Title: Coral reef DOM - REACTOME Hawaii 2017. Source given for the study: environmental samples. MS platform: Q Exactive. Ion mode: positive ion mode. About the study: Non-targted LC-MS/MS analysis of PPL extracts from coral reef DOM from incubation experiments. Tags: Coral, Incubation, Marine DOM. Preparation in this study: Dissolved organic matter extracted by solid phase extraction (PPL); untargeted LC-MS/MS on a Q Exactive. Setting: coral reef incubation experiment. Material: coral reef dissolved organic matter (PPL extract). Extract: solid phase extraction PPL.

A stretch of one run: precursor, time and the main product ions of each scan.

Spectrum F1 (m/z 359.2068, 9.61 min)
```text
139.003	50
157.013	100
211.060	4
213.076	10
285.133	9
341.196	34
```

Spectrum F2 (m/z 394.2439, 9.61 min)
```text
129.018	48
139.003	26
157.013	69
185.081	22
213.076	9
285.133	11
341.196	100
```

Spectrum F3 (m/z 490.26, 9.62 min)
```text
101.096	4
115.075	10
117.091	41
129.037	4
147.047	15
162.998	17
165.014	100
175.133	17
205.089	10
223.056	25
233.175	6
263.131	5
281.097	15
339.139	6
447.347	6
473.234	5
```

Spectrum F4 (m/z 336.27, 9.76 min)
```text
101.023	4
129.018	100
143.034	38
157.013	4
185.081	89
217.107	20
259.154	6
336.268	26
```

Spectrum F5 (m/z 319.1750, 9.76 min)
```text
101.023	7
129.018	100
139.003	6
143.034	33
185.081	58
```

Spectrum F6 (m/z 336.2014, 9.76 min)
```text
101.023	5
129.018	100
139.003	4
143.034	39
185.081	93
217.107	21
259.154	6
```

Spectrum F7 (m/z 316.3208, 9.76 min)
```text
85.101	2
88.076	14
106.086	28
298.310	1
316.325	100
```

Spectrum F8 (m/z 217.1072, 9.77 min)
```text
101.023	13
119.034	15
129.018	100
143.034	26
185.081	5
```

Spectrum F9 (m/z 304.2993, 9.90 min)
```text
91.054	44
212.237	26
304.299	100
```

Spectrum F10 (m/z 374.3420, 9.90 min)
```text
83.086	1
85.101	11
114.128	10
126.128	2
127.148	1
135.080	3
166.123	2
177.127	1
248.201	2
261.221	2
292.263	2
374.342	100
```

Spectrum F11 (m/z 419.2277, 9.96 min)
```text
115.075	100
129.018	42
139.003	10
157.013	23
185.081	19
```

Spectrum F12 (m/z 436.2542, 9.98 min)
```text
115.075	100
129.018	30
139.003	6
157.013	16
185.081	19
217.035	4
```

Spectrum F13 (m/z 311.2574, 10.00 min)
```text
79.054	7
81.070	28
83.049	5
83.086	27
85.101	3
93.070	14
95.086	25
97.065	5
97.101	19
107.086	11
109.101	10
111.080	4
111.117	6
121.101	21
123.117	6
135.117	17
137.133	5
149.133	8
163.148	3
219.211	4
237.221	4
311.257	100
```

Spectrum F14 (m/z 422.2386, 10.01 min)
```text
101.060	100
129.018	15
185.081	11
```

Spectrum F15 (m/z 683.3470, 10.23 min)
```text
81.070	1
83.049	3
97.026	1
104.983	2
127.075	2
169.084	4
227.126	32
229.105	1
285.168	2
331.174	2
373.221	6
389.215	21
431.262	4
447.256	14
479.231	3
512.211	4
571.219	2
683.347	100
```

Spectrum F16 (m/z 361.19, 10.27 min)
```text
101.023	5
111.008	4
119.034	6
129.018	100
139.003	21
143.034	37
153.018	5
157.013	25
171.029	23
185.081	64
217.107	10
259.153	5
```

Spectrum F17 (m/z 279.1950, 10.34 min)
```text
145.101	20
149.023	5
159.117	20
191.107	12
201.164	23
205.122	7
219.175	5
247.169	100
279.196	5
```

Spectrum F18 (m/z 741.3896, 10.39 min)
```text
83.049	2
104.983	1
127.075	1
153.089	2
169.083	2
227.126	15
285.167	15
287.146	3
301.163	1
331.172	1
359.206	2
389.217	2
417.247	1
431.262	3
447.257	19
449.274	1
489.304	3
505.298	15
537.269	3
570.249	3
629.266	1
741.390	100
```

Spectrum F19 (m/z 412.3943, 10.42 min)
```text
129.018	25
157.013	2
185.081	16
203.092	1
219.042	2
259.154	2
293.116	1
371.162	1
412.394	100
```

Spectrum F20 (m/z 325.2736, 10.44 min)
```text
79.055	6
81.070	27
83.086	22
85.101	3
93.070	14
95.086	29
97.065	6
97.101	19
107.086	11
109.101	13
111.081	4
111.117	6
121.101	21
123.117	5
125.096	3
135.117	16
149.133	6
163.148	4
176.107	3
233.227	3
251.237	4
325.273	100
```

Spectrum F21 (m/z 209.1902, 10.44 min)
```text
83.049	10
83.086	6
85.101	2
93.070	5
95.086	12
97.065	7
107.049	2
107.086	5
109.101	9
111.080	16
117.959	2
121.101	5
123.081	5
125.096	14
135.081	14
135.117	10
139.112	4
149.132	2
153.127	23
166.135	2
167.143	29
209.190	100
```

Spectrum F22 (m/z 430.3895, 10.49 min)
```text
311.294	100
430.393	19
```

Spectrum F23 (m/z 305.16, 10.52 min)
```text
129.018	100
139.003	16
147.029	5
157.013	31
185.081	34
```

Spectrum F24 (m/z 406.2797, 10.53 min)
```text
129.018	97
157.013	8
185.081	100
259.154	30
```

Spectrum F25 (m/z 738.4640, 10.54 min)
```text
129.018	94
157.013	9
185.081	100
259.154	54
361.223	12
447.347	6
```

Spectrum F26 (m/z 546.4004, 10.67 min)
```text
85.101	27
87.044	13
89.060	100
121.065	41
133.086	75
135.081	8
147.080	15
149.097	8
163.112	7
165.091	23
177.112	23
207.101	12
209.118	14
247.206	27
291.231	44
335.257	9
403.234	23
447.347	9
529.374	21
```

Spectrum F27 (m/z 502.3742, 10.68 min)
```text
83.049	8
85.101	25
87.044	9
89.060	100
93.070	6
121.065	56
127.076	5
133.086	79
135.081	6
147.081	13
149.096	7
163.113	5
165.091	40
177.112	18
209.117	14
247.206	22
291.232	40
313.273	19
315.182	5
359.207	50
447.347	9
485.349	33
```

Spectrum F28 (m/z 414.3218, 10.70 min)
```text
85.101	22
89.060	52
93.070	8
121.065	68
133.086	28
147.081	6
165.091	45
177.112	7
209.118	13
247.206	6
271.154	100
291.231	6
397.295	10
414.317	7
```

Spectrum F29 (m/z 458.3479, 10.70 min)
```text
85.102	21
89.060	92
93.070	12
98.984	7
121.065	87
133.086	74
135.081	7
147.081	10
149.096	11
165.091	57
177.112	11
209.118	26
227.128	7
247.205	19
291.232	24
315.180	100
339.327	6
441.322	30
447.345	11
```

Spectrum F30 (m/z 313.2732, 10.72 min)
```text
81.070	13
83.086	12
85.101	20
89.060	3
95.086	23
97.101	8
100.076	1
103.075	3
109.101	13
111.117	2
117.091	2
123.117	6
125.132	1
137.133	2
239.238	3
257.248	6
313.273	100
```

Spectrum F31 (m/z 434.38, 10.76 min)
```text
98.984	1
129.018	1
185.081	1
434.379	100
```

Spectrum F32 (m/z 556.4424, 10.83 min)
```text
85.101	17
87.044	6
89.060	100
117.091	7
133.086	55
177.112	19
257.248	7
301.273	5
371.228	6
418.996	5
447.347	5
539.416	9
```

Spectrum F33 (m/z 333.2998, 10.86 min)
```text
85.101	64
89.060	100
107.070	6
133.086	24
151.097	61
301.215	6
```

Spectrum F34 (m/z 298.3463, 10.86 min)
```text
91.057	6
226.044	4
266.020	3
267.999	16
282.051	18
283.030	4
284.031	50
298.346	100
```

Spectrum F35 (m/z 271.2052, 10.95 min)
```text
109.101	4
159.080	2
159.117	5
187.112	37
201.127	2
215.143	7
229.157	2
271.205	100
```

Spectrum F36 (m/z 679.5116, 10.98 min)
```text
86.097	49
125.096	6
199.180	63
227.175	100
295.237	10
340.259	53
425.349	8
428.273	9
453.344	47
566.428	17
```

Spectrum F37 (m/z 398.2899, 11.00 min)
```text
85.101	13
117.055	100
121.065	6
133.065	5
149.096	10
177.091	13
255.123	35
```

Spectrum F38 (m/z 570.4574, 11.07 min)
```text
85.102	16
89.060	100
133.086	63
177.112	16
271.263	4
371.227	5
447.347	5
553.431	9
```

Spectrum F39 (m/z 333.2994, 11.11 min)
```text
85.101	18
89.060	100
107.071	5
133.086	17
151.097	29
```

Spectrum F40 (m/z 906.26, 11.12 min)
```text
91.057	82
149.045	25
167.056	55
221.084	28
225.043	52
227.021	11
239.095	86
268.980	11
281.051	11
285.009	47
295.103	7
299.061	85
341.017	9
342.998	9
344.977	13
355.070	87
359.029	100
373.077	9
415.038	10
418.996	14
429.089	59
447.346	11
```

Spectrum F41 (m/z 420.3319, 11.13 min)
```text
171.138	100
```

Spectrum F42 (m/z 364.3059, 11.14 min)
```text
85.101	28
89.060	100
97.101	7
107.070	4
117.055	24
133.086	36
151.097	99
179.092	21
319.284	35
347.281	7
```

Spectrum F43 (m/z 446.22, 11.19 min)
```text
89.006	9
91.058	21
99.080	6
104.983	91
115.075	35
117.091	90
161.009	9
163.026	7
167.055	11
168.056	6
175.133	37
179.019	12
213.751	6
225.043	6
237.061	8
251.185	11
295.103	6
359.028	9
360.028	42
411.187	100
```

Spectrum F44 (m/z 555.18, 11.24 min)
```text
89.060	5
91.057	50
223.064	51
224.065	31
225.043	29
226.044	18
227.022	7
268.978	7
269.978	8
285.010	41
286.010	37
299.061	36
300.061	34
303.021	5
355.071	44
356.071	100
360.029	4
371.101	15
372.103	32
373.081	5
374.082	10
447.346	6
```

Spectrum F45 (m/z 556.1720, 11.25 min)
```text
91.057	55
223.064	45
224.065	15
225.043	24
225.062	24
226.044	11
227.041	22
268.978	8
285.008	34
286.009	15
287.007	40
299.060	27
300.062	13
301.059	35
355.070	34
356.071	29
357.068	100
371.102	12
372.103	8
373.103	19
375.080	12
447.346	9
```

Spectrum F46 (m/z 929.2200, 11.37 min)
```text
91.057	100
93.054	12
167.056	29
241.091	9
285.009	29
286.010	10
287.007	34
288.007	12
299.059	39
300.062	30
301.057	29
302.059	11
355.072	20
356.071	43
357.067	61
358.067	38
359.028	10
359.069	13
360.028	23
361.026	51
362.027	34
929.221	88
```

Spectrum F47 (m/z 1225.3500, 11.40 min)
```text
91.057	100
93.054	13
149.045	12
167.056	35
225.043	18
285.009	45
286.009	26
287.007	33
288.007	12
299.061	46
300.062	29
301.058	34
355.070	46
356.071	41
357.069	54
358.069	25
359.029	39
360.029	33
361.026	41
362.026	17
431.087	12
447.345	11
```

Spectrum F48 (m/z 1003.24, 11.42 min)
```text
91.057	100
93.054	11
167.056	37
169.052	10
225.042	11
285.010	36
286.010	10
287.006	41
288.007	10
299.061	55
300.061	27
301.059	48
355.070	35
356.071	38
357.067	58
358.069	38
359.027	27
360.030	26
361.026	43
362.027	33
431.086	10
1003.250	76
```

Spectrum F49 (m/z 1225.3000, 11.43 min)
```text
91.057	100
93.054	13
167.055	33
225.042	18
285.009	39
286.008	20
287.006	29
299.061	45
300.061	30
301.059	25
302.060	14
355.070	51
356.070	37
357.068	43
358.068	21
359.029	33
360.030	32
361.026	34
362.027	14
373.096	14
431.087	13
1225.286	12
```

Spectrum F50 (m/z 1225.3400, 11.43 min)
```text
91.057	100
92.057	10
149.045	13
167.055	33
225.043	19
285.009	43
286.010	27
287.007	28
299.061	47
300.062	23
301.058	31
355.070	42
356.071	38
357.068	50
358.068	19
359.029	34
360.028	23
361.027	42
362.028	16
429.088	10
430.090	10
447.349	13
```

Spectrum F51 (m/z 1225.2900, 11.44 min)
```text
91.057	100
167.056	30
225.042	19
285.009	32
286.010	22
287.007	29
299.061	37
300.061	30
301.059	28
302.060	10
355.071	40
356.071	42
357.069	44
358.068	19
359.027	37
360.028	31
361.026	35
362.027	18
430.089	15
431.089	12
447.347	15
1225.303	15
```

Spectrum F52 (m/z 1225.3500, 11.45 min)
```text
91.057	100
167.055	27
225.043	17
239.095	13
285.009	47
286.011	18
287.007	18
288.009	7
299.061	44
300.063	22
301.057	26
302.061	9
355.070	36
356.070	37
357.067	46
358.069	28
359.028	32
360.031	29
361.028	32
431.091	13
432.086	7
447.347	8
```

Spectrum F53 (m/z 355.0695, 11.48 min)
```text
91.057	100
268.978	25
285.009	90
303.020	14
355.070	74
```

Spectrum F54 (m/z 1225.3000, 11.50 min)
```text
91.057	100
149.045	14
167.055	37
225.043	23
239.095	9
285.009	42
286.012	22
287.007	25
299.060	46
300.062	32
301.059	41
355.070	49
356.072	45
357.070	56
358.070	21
359.029	40
360.030	32
361.027	33
362.028	14
431.086	17
447.349	9
1225.282	18
```

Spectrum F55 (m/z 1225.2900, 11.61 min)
```text
91.057	100
167.055	22
225.044	18
239.096	16
285.009	40
286.010	18
287.008	30
299.061	53
300.062	27
301.059	34
355.070	53
356.070	38
357.069	53
358.069	23
359.028	33
360.029	29
361.026	39
362.027	9
363.029	7
430.089	14
447.347	14
1225.287	22
```

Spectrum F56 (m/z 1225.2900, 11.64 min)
```text
91.057	100
93.054	12
167.056	28
225.043	30
239.096	12
285.008	53
286.011	26
287.007	34
299.060	59
300.062	36
301.059	37
355.069	58
356.070	51
357.069	71
358.068	13
359.029	44
360.028	40
361.025	38
362.025	21
431.089	12
447.345	13
1225.290	26
```

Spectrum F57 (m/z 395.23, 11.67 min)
```text
124.938	83
142.948	8
395.230	100
```

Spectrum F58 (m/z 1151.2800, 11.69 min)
```text
91.057	100
167.055	27
168.056	8
225.043	26
285.008	49
286.009	25
287.006	37
299.059	47
300.060	34
301.059	34
355.070	45
356.071	47
357.070	50
358.068	26
359.029	43
360.030	23
361.028	40
362.027	23
431.086	10
447.348	12
448.349	9
1151.270	32
```

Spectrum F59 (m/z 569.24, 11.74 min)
```text
91.057	5
167.056	3
223.063	3
224.065	2
225.043	2
226.045	1
237.080	8
238.080	6
283.152	1
285.009	4
286.010	4
299.061	10
300.062	11
355.071	3
356.070	8
359.029	1
360.028	1
371.102	1
372.102	3
374.082	1
445.243	1
569.243	100
```

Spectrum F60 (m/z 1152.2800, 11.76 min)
```text
91.057	100
93.054	10
149.045	9
167.055	23
225.043	27
285.008	29
286.010	12
287.007	27
299.060	13
300.063	25
301.059	31
355.071	30
356.070	31
357.069	47
358.070	27
359.028	26
359.068	13
361.026	28
362.027	12
432.085	10
433.085	9
1152.280	72
```

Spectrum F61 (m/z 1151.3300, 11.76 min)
```text
91.057	100
93.054	11
167.055	23
225.042	18
239.094	11
285.009	35
286.010	29
287.006	21
299.061	29
300.061	26
301.059	39
355.071	41
356.070	40
357.068	45
358.068	26
359.028	31
360.029	31
361.026	43
362.027	24
430.089	11
431.085	12
432.087	11
```

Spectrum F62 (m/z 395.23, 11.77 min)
```text
124.938	94
142.948	9
395.230	100
```

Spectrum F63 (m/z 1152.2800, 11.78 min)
```text
91.057	100
93.054	13
167.055	24
225.043	12
285.009	26
286.010	25
287.006	33
299.062	42
300.061	27
301.058	32
302.060	8
341.273	8
355.070	44
356.070	31
357.069	45
358.069	26
359.027	31
359.066	8
360.028	10
361.027	32
362.026	9
1152.285	81
```
